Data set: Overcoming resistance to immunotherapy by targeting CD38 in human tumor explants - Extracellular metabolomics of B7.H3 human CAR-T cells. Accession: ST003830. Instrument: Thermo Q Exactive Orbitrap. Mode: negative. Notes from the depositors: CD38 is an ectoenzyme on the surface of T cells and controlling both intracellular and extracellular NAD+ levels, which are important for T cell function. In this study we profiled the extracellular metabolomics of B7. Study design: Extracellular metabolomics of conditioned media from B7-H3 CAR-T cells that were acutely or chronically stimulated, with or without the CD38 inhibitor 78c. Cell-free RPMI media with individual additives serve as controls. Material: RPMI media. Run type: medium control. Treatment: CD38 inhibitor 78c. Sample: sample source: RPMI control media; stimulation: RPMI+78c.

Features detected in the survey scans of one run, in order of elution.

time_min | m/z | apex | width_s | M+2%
1.29 | 108.020 | 2.6e5 | 5 | -
1.37 | 132.057 | 2.1e6 | 5 | -
1.37 | 145.052 | 1.8e6 | 5 | -
1.37 | 121.052 | 1.6e6 | 5 | -
1.37 | 131.036 | 1.5e6 | 5 | -
1.37 | 148.051 | 1.2e6 | 5 | -
1.37 | 163.062 | 1.2e6 | 5 | -
1.37 | 133.052 | 1.2e6 | 5 | -
1.37 | 171.067 | 1.1e6 | 5 | -
1.37 | 122.036 | 1.1e6 | 5 | -
1.37 | 134.036 | 1.0e6 | 5 | -
1.37 | 118.041 | 1.0e6 | 5 | -
1.37 | 157.052 | 8.2e5 | 5 | -
1.37 | 175.062 | 7.9e5 | 5 | -
1.37 | 136.051 | 7.4e5 | 5 | -
1.37 | 159.067 | 6.8e5 | 5 | -
1.37 | 232.924 | 6.5e5 | 8 | -
1.37 | 120.056 | 6.4e5 | 5 | -
1.37 | 130.041 | 6.1e5 | 5 | -
1.37 | 147.067 | 5.8e5 | 5 | -
1.37 | 189.078 | 5.5e5 | 5 | -
1.37 | 150.067 | 5.0e5 | 5 | -
1.37 | 162.067 | 5.0e5 | 5 | -
1.37 | 187.062 | 4.5e5 | 5 | -
1.37 | 172.063 | 4.5e5 | 5 | -
1.37 | 177.078 | 4.4e5 | 5 | -
1.37 | 119.025 | 4.3e5 | 5 | -
1.37 | 186.078 | 4.3e5 | 5 | -
1.37 | 135.067 | 4.2e5 | 7 | -
1.37 | 149.047 | 4.0e5 | 5 | -
1.37 | 202.073 | 4.0e5 | 5 | -
1.37 | 216.089 | 4.0e5 | 5 | -
1.37 | 214.073 | 3.6e5 | 5 | -
1.37 | 160.051 | 3.6e5 | 5 | -
1.37 | 121.041 | 3.5e5 | 5 | -
1.37 | 198.078 | 3.4e5 | 5 | -
1.37 | 179.057 | 3.4e5 | 8 | -
1.37 | 173.047 | 3.1e5 | 5 | -
1.37 | 108.020 | 3.1e5 | 8 | -
1.37 | 146.036 | 3.1e5 | 5 | -
1.37 | 166.062 | 3.0e5 | 5 | -
1.37 | 194.940 | 3.0e5 | 5 | -
1.37 | 200.094 | 3.0e5 | 5 | -
1.37 | 138.067 | 2.9e5 | 5 | -
1.37 | 133.041 | 2.9e5 | 5 | -
1.37 | 190.073 | 2.9e5 | 7 | -
1.37 | 201.078 | 2.8e5 | 7 | -
1.37 | 228.089 | 2.7e5 | 6 | -
1.37 | 210.078 | 2.7e5 | 6 | -
1.37 | 164.046 | 2.7e5 | 5 | -
1.37 | 144.056 | 2.6e5 | 6 | -
1.37 | 105.046 | 2.6e5 | 5 | -
1.37 | 205.073 | 2.5e5 | 7 | -
1.37 | 173.083 | 2.4e5 | 5 | -
1.37 | 191.057 | 2.4e5 | 5 | -
1.37 | 151.051 | 2.4e5 | 5 | -
1.43 | 83.025 | 3.3e5 | 94 | -
1.57 | 286.134 | 3.1e5 | 12 | -
1.59 | 272.119 | 2.1e6 | 14 | -
1.59 | 287.142 | 1.7e6 | 13 | -
1.59 | 132.056 | 6.0e5 | 5 | -
1.59 | 258.121 | 2.9e5 | 13 | -
1.61 | 280.134 | 1.5e6 | 12 | -
1.61 | 274.130 | 6.6e5 | 13 | -
1.61 | 697.293 | 4.1e5 | 7 | -
1.61 | 489.277 | 3.6e5 | 10 | -
1.61 | 499.148 | 3.0e5 | 19 | -
1.61 | 655.422 | 2.7e5 | 13 | -
1.62 | 106.041 | 2.3e6 | 8 | 12
1.62 | 274.124 | 1.9e6 | 13 | -
1.62 | 131.036 | 1.7e6 | 5 | -
1.62 | 145.052 | 1.6e6 | 5 | -
1.62 | 171.067 | 1.5e6 | 5 | -
1.62 | 232.924 | 1.5e6 | 7 | -
1.62 | 163.062 | 1.5e6 | 5 | -
1.62 | 148.051 | 1.4e6 | 5 | -
1.62 | 159.067 | 1.2e6 | 6 | -
1.62 | 133.052 | 1.2e6 | 5 | -
1.62 | 121.052 | 1.2e6 | 6 | -
1.62 | 154.947 | 9.7e5 | 6 | -
1.62 | 157.052 | 8.9e5 | 5 | -
1.62 | 134.036 | 8.1e5 | 6 | -
1.62 | 118.041 | 8.1e5 | 5 | -
1.62 | 128.035 | 7.7e5 | 43 | -
1.62 | 147.067 | 7.5e5 | 5 | -
1.62 | 130.041 | 7.2e5 | 5 | -
1.62 | 162.067 | 5.8e5 | 6 | -
1.62 | 202.073 | 5.8e5 | 6 | -
1.62 | 150.067 | 5.4e5 | 9 | -
1.62 | 283.280 | 5.4e5 | 14 | -
1.62 | 177.078 | 5.3e5 | 6 | -
1.62 | 292.891 | 5.2e5 | 8 | -
1.62 | 370.868 | 5.1e5 | 9 | -
1.62 | 189.078 | 5.0e5 | 6 | -
1.62 | 198.078 | 4.9e5 | 6 | -
1.62 | 120.056 | 4.8e5 | 6 | -
1.62 | 186.078 | 4.8e5 | 5 | -
1.62 | 172.062 | 4.6e5 | 5 | -
1.62 | 310.901 | 4.6e5 | 8 | -
1.62 | 671.143 | 4.3e5 | 14 | -
1.62 | 200.094 | 4.1e5 | 7 | -
1.62 | 144.056 | 4.1e5 | 3 | -
1.62 | 210.078 | 4.0e5 | 8 | -
1.62 | 216.088 | 3.9e5 | 6 | -
1.62 | 194.939 | 3.6e5 | 7 | -
1.62 | 161.046 | 3.5e5 | 6 | -
1.62 | 105.046 | 3.4e5 | 5 | -
1.62 | 201.078 | 3.4e5 | 7 | -
1.62 | 463.224 | 3.2e5 | 13 | -
1.62 | 173.046 | 3.1e5 | 6 | -
1.62 | 894.587 | 3.1e5 | 7 | -
1.62 | 485.281 | 3.1e5 | 13 | -
1.62 | 146.072 | 3.1e5 | 8 | -
1.62 | 225.089 | 3.0e5 | 5 | -
1.62 | 185.083 | 3.0e5 | 10 | -
1.62 | 166.062 | 2.8e5 | 7 | -
1.62 | 178.062 | 2.7e5 | 8 | -
1.62 | 183.067 | 2.6e5 | 6 | -
1.62 | 160.062 | 2.6e5 | 9 | -
1.62 | 176.082 | 2.5e5 | 7 | -
1.62 | 135.056 | 2.5e5 | 6 | -
1.62 | 190.073 | 2.4e5 | 6 | -
1.62 | 188.058 | 2.3e5 | 6 | -
1.62 | 191.093 | 2.3e5 | 9 | -
1.64 | 172.958 | 2.4e6 | 9 | -
1.64 | 281.124 | 1.1e6 | 15 | -
1.64 | 266.118 | 8.4e5 | 16 | -
1.64 | 175.062 | 8.2e5 | 6 | -
1.64 | 122.036 | 7.0e5 | 7 | -
1.64 | 136.051 | 6.4e5 | 6 | -
1.64 | 225.132 | 5.4e5 | 15 | -
1.64 | 272.620 | 5.3e5 | 10 | -
1.64 | 547.260 | 4.9e5 | 15 | -
1.64 | 820.572 | 4.4e5 | 12 | -
1.64 | 187.062 | 4.1e5 | 6 | -
1.64 | 258.103 | 3.9e5 | 14 | -
1.64 | 123.056 | 3.6e5 | 15 | -
1.64 | 214.073 | 3.1e5 | 6 | -
1.64 | 479.304 | 3.0e5 | 8 | -
1.64 | 119.025 | 2.6e5 | 12 | -
1.66 | 465.288 | 1.0e6 | 12 | -
1.66 | 421.226 | 8.4e5 | 13 | -
1.66 | 255.244 | 7.1e5 | 17 | -
1.66 | 485.133 | 6.3e5 | 16 | -
1.66 | 313.078 | 4.9e5 | 14 | -
1.66 | 569.243 | 4.9e5 | 14 | -
1.66 | 353.200 | 4.3e5 | 15 | -
1.66 | 393.277 | 3.9e5 | 14 | -
1.66 | 437.257 | 2.9e5 | 13 | -
1.66 | 367.215 | 2.7e5 | 17 | -
1.68 | 100.985 | 1.2e6 | 46 | -
1.68 | 311.295 | 4.7e5 | 13 | -
1.68 | 222.093 | 3.5e5 | 12 | -
1.68 | 467.304 | 3.3e5 | 15 | -
1.68 | 82.041 | 2.5e5 | 18 | -
1.70 | 269.248 | 6.1e5 | 17 | -
1.70 | 451.273 | 4.9e5 | 10 | -
1.70 | 221.154 | 4.3e5 | 22 | -
1.70 | 329.269 | 3.4e5 | 14 | -
1.70 | 239.148 | 3.4e5 | 10 | -
1.70 | 260.108 | 3.1e5 | 10 | -
1.70 | 870.589 | 2.6e5 | 10 | -
1.72 | 374.244 | 2.0e6 | 12 | -
1.72 | 327.232 | 1.9e6 | 13 | -
1.72 | 303.232 | 1.7e6 | 14 | -
1.72 | 279.163 | 1.2e6 | 12 | -
1.72 | 309.174 | 8.9e5 | 13 | -
1.72 | 435.957 | 7.6e5 | 8 | -
1.72 | 323.168 | 6.5e5 | 14 | -
1.72 | 403.306 | 5.6e5 | 14 | -
1.72 | 388.155 | 5.2e5 | 13 | -
1.72 | 183.011 | 5.0e5 | 14 | -
1.72 | 305.248 | 4.6e5 | 13 | -
1.72 | 280.116 | 4.6e5 | 9 | -
1.72 | 395.150 | 4.3e5 | 7 | -
1.72 | 365.246 | 4.2e5 | 12 | -
1.72 | 686.423 | 4.0e5 | 7 | -
1.72 | 323.189 | 3.7e5 | 12 | -
1.72 | 373.276 | 3.6e5 | 13 | -
1.72 | 351.161 | 3.2e5 | 9 | -
1.72 | 221.085 | 3.0e5 | 13 | -
1.72 | 339.163 | 2.9e5 | 9 | -
1.72 | 451.254 | 2.9e5 | 12 | -
1.72 | 397.226 | 2.9e5 | 13 | -
1.72 | 466.292 | 2.5e5 | 14 | -
1.74 | 283.137 | 1.4e6 | 10 | -
1.74 | 309.153 | 1.3e6 | 12 | 48
1.74 | 255.246 | 1.1e6 | 16 | -
1.74 | 279.232 | 1.1e6 | 14 | -
1.74 | 343.227 | 6.9e5 | 12 | -
1.74 | 325.147 | 3.4e5 | 10 | -
1.74 | 672.406 | 3.3e5 | 9 | -
1.74 | 205.159 | 3.0e5 | 16 | -
1.74 | 341.179 | 2.9e5 | 14 | -
1.74 | 846.589 | 2.7e5 | 14 | -
1.74 | 763.563 | 2.6e5 | 16 | -
1.76 | 145.052 | 1.2e6 | 6 | -
1.76 | 283.110 | 1.0e6 | 10 | -
1.76 | 109.040 | 9.4e5 | 5 | -
1.76 | 279.123 | 7.5e5 | 18 | -
1.76 | 189.104 | 6.9e5 | 10 | -
1.76 | 329.248 | 6.7e5 | 15 | -
1.76 | 301.216 | 6.1e5 | 14 | -
1.76 | 124.051 | 5.6e5 | 12 | -
1.76 | 179.057 | 3.6e5 | 9 | -
1.76 | 137.035 | 3.4e5 | 14 | -
1.76 | 91.030 | 3.2e5 | 7 | -
1.76 | 347.280 | 2.7e5 | 14 | -
1.76 | 95.025 | 2.7e5 | 16 | -
1.76 | 110.036 | 2.5e5 | 24 | -
1.78 | 227.201 | 1.7e6 | 16 | -
1.78 | 297.243 | 1.1e6 | 16 | -
1.78 | 295.137 | 1.0e6 | 10 | -
1.78 | 280.621 | 7.7e5 | 12 | -
1.78 | 471.118 | 5.0e5 | 15 | -
1.78 | 311.222 | 4.4e5 | 12 | -
1.78 | 345.243 | 4.4e5 | 13 | -
1.78 | 299.258 | 4.3e5 | 18 | -
1.78 | 248.079 | 4.0e5 | 13 | -
1.78 | 280.951 | 4.0e5 | 7 | -
1.78 | 337.238 | 3.6e5 | 14 | -
1.78 | 313.148 | 3.4e5 | 12 | -
1.78 | 295.228 | 2.8e5 | 13 | -
1.78 | 269.121 | 2.8e5 | 8 | -
1.78 | 343.285 | 2.4e5 | 13 | -
1.80 | 407.164 | 2.3e6 | 10 | -
1.80 | 337.053 | 1.5e6 | 10 | -
1.80 | 239.059 | 1.4e6 | 12 | -
1.80 | 269.211 | 1.4e6 | 12 | -
1.80 | 359.222 | 1.1e6 | 12 | -
1.80 | 293.644 | 1.1e6 | 14 | -
1.80 | 253.217 | 1.0e6 | 14 | -
1.80 | 209.085 | 9.8e5 | 7 | -
1.80 | 379.215 | 8.3e5 | 10 | -
1.80 | 335.222 | 7.1e5 | 10 | -
1.80 | 361.238 | 6.9e5 | 12 | -
1.80 | 327.163 | 6.3e5 | 13 | -
1.80 | 483.251 | 6.3e5 | 17 | -
1.80 | 584.357 | 6.1e5 | 15 | -
1.80 | 319.228 | 5.9e5 | 12 | -
1.80 | 239.129 | 5.2e5 | 10 | -
1.80 | 482.175 | 4.1e5 | 13 | -
1.80 | 459.251 | 3.4e5 | 12 | -
1.80 | 365.199 | 3.3e5 | 10 | -
1.80 | 241.217 | 3.3e5 | 16 | -
1.80 | 255.069 | 3.1e5 | 8 | -
1.80 | 294.652 | 3.0e5 | 12 | -
1.80 | 385.178 | 2.8e5 | 12 | -
1.80 | 307.137 | 2.7e5 | 9 | -
1.80 | 207.069 | 2.6e5 | 7 | -
1.80 | 329.186 | 2.5e5 | 12 | -
1.80 | 188.096 | 2.4e5 | 7 | -
1.82 | 413.197 | 1.5e6 | 16 | -
1.82 | 457.235 | 1.5e6 | 16 | -
1.82 | 231.069 | 1.1e6 | 8 | -
1.82 | 481.235 | 9.9e5 | 16 | -
1.82 | 277.144 | 9.4e5 | 13 | -
1.82 | 482.294 | 6.8e5 | 13 | -
1.82 | 257.175 | 5.8e5 | 13 | -
1.82 | 274.047 | 3.4e5 | 9 | -
1.82 | 381.080 | 3.4e5 | 8 | -
1.82 | 216.074 | 2.9e5 | 9 | -
1.82 | 283.191 | 2.4e5 | 15 | -
1.84 | 199.170 | 1.9e6 | 12 | -
1.84 | 216.124 | 1.0e6 | 12 | -
1.84 | 582.341 | 8.2e5 | 14 | -
1.84 | 271.227 | 7.5e5 | 15 | -
1.84 | 375.218 | 4.4e5 | 9 | -
1.84 | 377.200 | 4.4e5 | 10 | -
1.84 | 630.344 | 2.7e5 | 12 | -
1.86 | 377.233 | 9.7e5 | 9 | -
1.86 | 351.127 | 9.4e5 | 9 | -
1.86 | 329.169 | 7.7e5 | 14 | -
1.86 | 285.043 | 6.9e5 | 8 | -
1.86 | 223.028 | 6.4e5 | 13 | -
1.86 | 353.049 | 4.9e5 | 10 | -
1.86 | 315.253 | 4.8e5 | 10 | -
1.86 | 313.238 | 4.0e5 | 13 | -
1.86 | 245.048 | 3.7e5 | 7 | -
1.86 | 371.015 | 3.3e5 | 8 | -
1.86 | 285.206 | 3.1e5 | 9 | -
1.86 | 195.139 | 2.4e5 | 6 | -
1.86 | 271.027 | 2.3e5 | 7 | -
1.87 | 185.154 | 2.1e6 | 10 | -
1.87 | 279.629 | 5.3e5 | 12 | -
1.87 | 401.087 | 5.2e5 | 8 | -
1.87 | 283.075 | 4.8e5 | 8 | -
1.87 | 604.328 | 4.6e5 | 12 | -
1.87 | 554.310 | 4.1e5 | 7 | -
1.87 | 549.102 | 3.0e5 | 6 | -
1.87 | 236.165 | 2.9e5 | 8 | -
1.87 | 333.206 | 2.8e5 | 12 | -
1.89 | 257.048 | 1.9e6 | 9 | -
1.89 | 435.251 | 1.4e6 | 20 | -
1.89 | 407.220 | 1.3e6 | 17 | -
1.89 | 145.052 | 6.4e5 | 6 | -
1.89 | 222.040 | 5.6e5 | 7 | -
1.89 | 122.036 | 5.4e5 | 5 | -
1.89 | 409.236 | 4.9e5 | 12 | -
1.89 | 175.088 | 4.7e5 | 7 | -
1.89 | 455.219 | 4.0e5 | 10 | -
1.89 | 241.053 | 3.9e5 | 6 | -
1.89 | 583.344 | 3.8e5 | 9 | -
1.89 | 261.149 | 3.7e5 | 6 | -
1.89 | 211.134 | 2.8e5 | 7 | -
1.89 | 301.642 | 2.3e5 | 7 | -
1.91 | 290.996 | 1.0e6 | 10 | -
1.91 | 556.326 | 9.9e5 | 13 | -
1.91 | 353.233 | 8.3e5 | 8 | -
1.91 | 501.215 | 7.1e5 | 9 | -
1.91 | 412.170 | 6.9e5 | 8 | -
1.91 | 433.235 | 6.8e5 | 9 | -
1.91 | 379.249 | 6.3e5 | 7 | -
1.91 | 263.004 | 5.1e5 | 8 | -
1.91 | 253.144 | 3.1e5 | 6 | -
1.93 | 213.022 | 2.6e6 | 8 | -
1.93 | 231.033 | 2.2e6 | 9 | -
1.93 | 272.124 | 1.5e6 | 11 | -
1.93 | 281.560 | 1.5e6 | 11 | -
1.93 | 355.248 | 3.6e5 | 5 | -
1.95 | 385.075 | 1.2e6 | 9 | -
1.97 | 483.168 | 2.6e6 | 8 | -
1.97 | 249.032 | 2.2e6 | 8 | -
1.97 | 631.252 | 1.4e6 | 6 | -
1.97 | 185.118 | 7.8e5 | 13 | -
1.99 | 645.268 | 1.9e6 | 7 | -
1.99 | 329.233 | 1.3e6 | 13 | -
1.99 | 99.986 | 1.1e6 | 7 | -
1.99 | 227.038 | 9.5e5 | 7 | -
1.99 | 151.040 | 8.7e5 | 10 | -
1.99 | 72.999 | 8.0e5 | 7 | -
1.99 | 72.277 | 4.6e5 | 8 | -
2.01 | 83.274 | 2.4e6 | 8 | -
2.01 | 74.005 | 2.1e6 | 9 | -
2.01 | 74.246 | 1.7e6 | 8 | -
2.01 | 705.148 | 1.5e6 | 8 | -
2.01 | 74.245 | 1.2e6 | 8 | -
2.01 | 433.047 | 1.0e6 | 16 | -
2.01 | 659.284 | 8.8e5 | 7 | -
2.01 | 396.086 | 7.5e5 | 14 | -
2.01 | 177.092 | 7.4e5 | 11 | -
2.01 | 551.062 | 5.3e5 | 7 | -
2.01 | 74.356 | 4.8e5 | 6 | -
2.01 | 91.739 | 4.7e5 | 7 | -
2.03 | 174.038 | 1.5e6 | 7 | -
2.03 | 149.043 | 1.4e6 | 7 | -
2.03 | 155.107 | 1.0e6 | 13 | -
2.03 | 369.068 | 1.0e6 | 10 | -
2.03 | 76.577 | 4.0e5 | 8 | -
2.05 | 507.056 | 1.1e6 | 14 | -
2.05 | 433.016 | 7.9e5 | 11 | -
2.05 | 229.017 | 7.5e5 | 6 | -
2.05 | 544.177 | 5.2e5 | 7 | -
2.07 | 199.006 | 2.5e6 | 7 | -
2.07 | 287.085 | 1.5e6 | 8 | -
2.07 | 683.186 | 4.9e5 | 6 | -
2.08 | 106.041 | 2.2e6 | 10 | -
2.08 | 323.106 | 1.8e6 | 14 | -
2.08 | 233.092 | 9.9e5 | 7 | -
2.08 | 329.649 | 8.5e5 | 11 | -
2.08 | 365.215 | 8.0e5 | 9 | -
2.08 | 132.056 | 7.0e5 | 11 | -
2.08 | 177.030 | 6.9e5 | 13 | -
2.08 | 163.062 | 4.7e5 | 13 | -
2.08 | 121.052 | 4.6e5 | 13 | -
2.08 | 412.170 | 4.1e5 | 7 | -
2.10 | 190.033 | 1.4e6 | 8 | -
2.10 | 228.126 | 1.2e6 | 13 | -
2.10 | 242.175 | 1.1e6 | 6 | -
2.10 | 208.043 | 8.6e5 | 13 | -
2.12 | 185.097 | 2.4e6 | 6 | -
2.12 | 347.243 | 1.6e6 | 7 | -
2.12 | 521.104 | 1.3e6 | 6 | -
2.12 | 495.125 | 1.2e6 | 5 | -
2.12 | 329.094 | 8.5e5 | 6 | -
2.12 | 141.092 | 7.9e5 | 10 | -
2.12 | 373.084 | 7.7e5 | 7 | -
2.12 | 395.066 | 7.4e5 | 8 | -
2.12 | 227.201 | 5.3e5 | 7 | -
2.12 | 170.073 | 4.9e5 | 6 | -
2.12 | 343.088 | 4.6e5 | 6 | -
2.12 | 209.129 | 3.9e5 | 6 | -
2.12 | 261.106 | 3.9e5 | 8 | -
2.12 | 350.089 | 3.4e5 | 8 | -
2.12 | 169.087 | 2.9e5 | 12 | -
2.12 | 269.211 | 2.7e5 | 9 | -
2.14 | 514.283 | 2.4e6 | 9 | -
2.14 | 107.050 | 2.2e6 | 9 | -
2.14 | 171.102 | 1.4e6 | 10 | -
2.14 | 242.012 | 7.6e5 | 6 | -
2.14 | 263.627 | 6.3e5 | 7 | -
2.14 | 457.235 | 3.8e5 | 3 | -
2.14 | 285.206 | 3.3e5 | 7 | -
2.16 | 301.121 | 1.8e6 | 9 | -
2.16 | 319.075 | 1.4e6 | 7 | -
2.16 | 188.006 | 7.7e5 | 9 | -
2.16 | 159.102 | 7.2e5 | 7 | -
2.16 | 149.072 | 7.0e5 | 7 | -
2.16 | 319.227 | 6.0e5 | 8 | -
2.16 | 155.086 | 5.1e5 | 5 | -
